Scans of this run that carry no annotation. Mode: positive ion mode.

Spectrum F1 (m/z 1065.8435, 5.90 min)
- 703.5752  999
- 725.5573  762
- 1065.8450  237
- 184.0731  182
- 666.4766  149
- 542.4799  48

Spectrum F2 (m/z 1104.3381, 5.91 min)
- 725.5548  999
- 703.5750  915
- 1104.3384  415
- 802.5400  175
- 666.4787  148
- 184.0731  146
- 780.5530  117
- 726.5508  116
- 743.4558  66
- 704.5802  48
- 542.4816  44

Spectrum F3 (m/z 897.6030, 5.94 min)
- 703.5723  999
- 184.0738  197
- 897.6003  182

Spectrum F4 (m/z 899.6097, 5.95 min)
- 705.5750  999
- 899.6080  270
- 704.5773  264
- 184.0737  171
- 703.5646  58
- 185.0772  46

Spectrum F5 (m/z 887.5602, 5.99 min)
- 627.5331  999
- 887.5562  616
- 805.5532  180
- 341.3038  88

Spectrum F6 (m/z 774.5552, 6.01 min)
- 184.0749  999
- 621.5034  494
- 766.5222  449
- 744.5455  408
- 716.5431  402
- 756.5599  281
- 583.4681  174
- 757.5797  165
- 744.5165  164
- 766.5516  150
- 744.5692  131
- 768.5776  100
- 427.2953  99
- 707.4567  96
- 744.5875  66
- 146.9837  58
- 536.5057  56
- 125.0043  40

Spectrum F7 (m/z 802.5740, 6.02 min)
- 744.5510  999
- 184.0741  154
- 619.4649  63
- 743.4603  61

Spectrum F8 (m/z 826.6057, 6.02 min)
- 768.5489  999
- 826.6002  437
- 184.0739  146

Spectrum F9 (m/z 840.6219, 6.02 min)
- 782.5662  999
- 840.6168  151
- 184.0741  131

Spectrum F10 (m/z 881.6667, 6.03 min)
- 782.5626  999
- 604.5317  822
- 864.5714  136
- 603.5324  127
- 184.0743  120

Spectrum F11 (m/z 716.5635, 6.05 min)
- 716.5561  999
- 184.0742  211
- 698.5480  166
- 536.5052  147
- 575.5006  115
- 518.4925  94
- 264.2657  78
- 575.4756  78
- 698.5748  67
- 573.4934  31
- 506.4916  23
- 609.2532  16
- 703.5648  14
- 252.2618  11
- 506.4679  9

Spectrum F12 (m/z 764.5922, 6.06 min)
- 623.5015  999
- 706.5363  781
- 184.0736  264
- 337.2737  85

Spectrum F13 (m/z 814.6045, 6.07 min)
- 756.5518  999
- 629.5406  179
- 184.0734  145

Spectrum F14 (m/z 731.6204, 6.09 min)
- 184.0745  999
- 185.0774  303
- 186.0792  138
- 713.5856  55

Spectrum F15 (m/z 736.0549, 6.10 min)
- 184.0747  999
- 736.0593  684
- 185.0760  330
- 186.0794  269
- 732.5450  178
- 552.5282  89
- 125.0008  59
- 529.4991  54
- 528.5419  54
- 706.5201  52
- 595.4637  50
- 187.0841  48
- 733.1946  48
- 677.5169  46

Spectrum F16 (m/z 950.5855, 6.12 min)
- 756.5490  999
- 950.5794  325
- 184.0727  113
- 782.5801  91
- 832.6083  54

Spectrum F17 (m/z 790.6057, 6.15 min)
- 732.5529  999
- 184.0746  165
- 790.6058  162

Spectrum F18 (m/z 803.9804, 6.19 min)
- 783.5699  999
- 782.5657  793
- 184.0727  742
- 784.5815  187
- 745.4788  145
- 621.4830  144
- 185.0768  84
- 784.5523  77
- 745.5453  49

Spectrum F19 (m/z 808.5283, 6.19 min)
- 184.0741  999
- 185.0768  408
- 186.0784  169
- 805.9818  132
- 125.0004  55

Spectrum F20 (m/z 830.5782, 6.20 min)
- 771.4774  999
- 647.4923  819
- 770.4857  139
- 772.5717  138
- 646.4791  137
- 184.0739  130
- 625.5090  84
- 827.8903  64
- 645.4820  43

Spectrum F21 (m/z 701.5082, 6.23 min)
- 683.5632  999
- 521.5100  418
- 264.2680  264
- 684.4810  225
- 265.2709  205
- 503.5003  106
- 520.5071  70
- 539.5219  49
- 184.0739  43

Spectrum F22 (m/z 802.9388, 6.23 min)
- 782.5679  999
- 184.0729  388

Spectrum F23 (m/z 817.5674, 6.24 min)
- 759.5710  999
- 184.0729  175
- 758.5688  82

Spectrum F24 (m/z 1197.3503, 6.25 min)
- 782.5588  999
- 806.5652  978
- 805.5587  870
- 804.5553  743
- 828.5444  466
- 783.5640  378
- 829.5469  339
- 758.5740  285
- 780.5422  283
- 807.5596  276
- 184.0740  252
- 808.5880  233
- 782.5965  226
- 784.5587  190
- 783.5917  190
- 830.5815  180
- 832.5876  174
- 804.5182  159
- 829.5160  149
- 854.5455  148
- 830.5485  143
- 795.5724  128
- 804.6060  110
- 758.5554  104
- 807.6227  101
- 782.6262  88
- 828.5916  87
- 794.5901  85
- 820.5500  80
- 832.5543  75
- 808.5477  74
- 621.4871  65
- 782.5270  63
- 745.4756  59
- 760.5991  48
- 854.6003  47

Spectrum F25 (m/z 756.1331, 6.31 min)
- 184.0726  999
- 754.5235  107
- 185.0721  63

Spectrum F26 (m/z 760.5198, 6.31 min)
- 184.0740  999
- 185.0765  549
- 186.0785  319
- 758.1420  151
- 125.0004  73

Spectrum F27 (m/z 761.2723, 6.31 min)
- 184.0740  999
- 185.0768  407
- 186.0782  289
- 759.1378  40

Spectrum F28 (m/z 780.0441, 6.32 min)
- 759.5704  999
- 758.5660  734
- 760.5733  506
- 184.0736  445
- 721.4788  237
- 597.4857  175
- 185.0762  63
- 575.5013  58

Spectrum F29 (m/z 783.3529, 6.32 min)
- 184.0740  999
- 185.0767  344
- 781.0634  131
- 125.0006  77
- 184.9634  41

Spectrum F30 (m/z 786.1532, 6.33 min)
- 184.0742  999
- 185.0759  363
- 186.0778  255
- 783.5765  123
- 187.0829  47
- 758.5645  46
- 125.0013  45

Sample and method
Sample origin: Homo sapiens
Study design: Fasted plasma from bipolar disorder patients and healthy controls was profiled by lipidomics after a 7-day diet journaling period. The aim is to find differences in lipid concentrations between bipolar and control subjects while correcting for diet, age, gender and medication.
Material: fasted plasma
Clinical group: bipolar disorder (type I)
Method: positive mode QTOF
Data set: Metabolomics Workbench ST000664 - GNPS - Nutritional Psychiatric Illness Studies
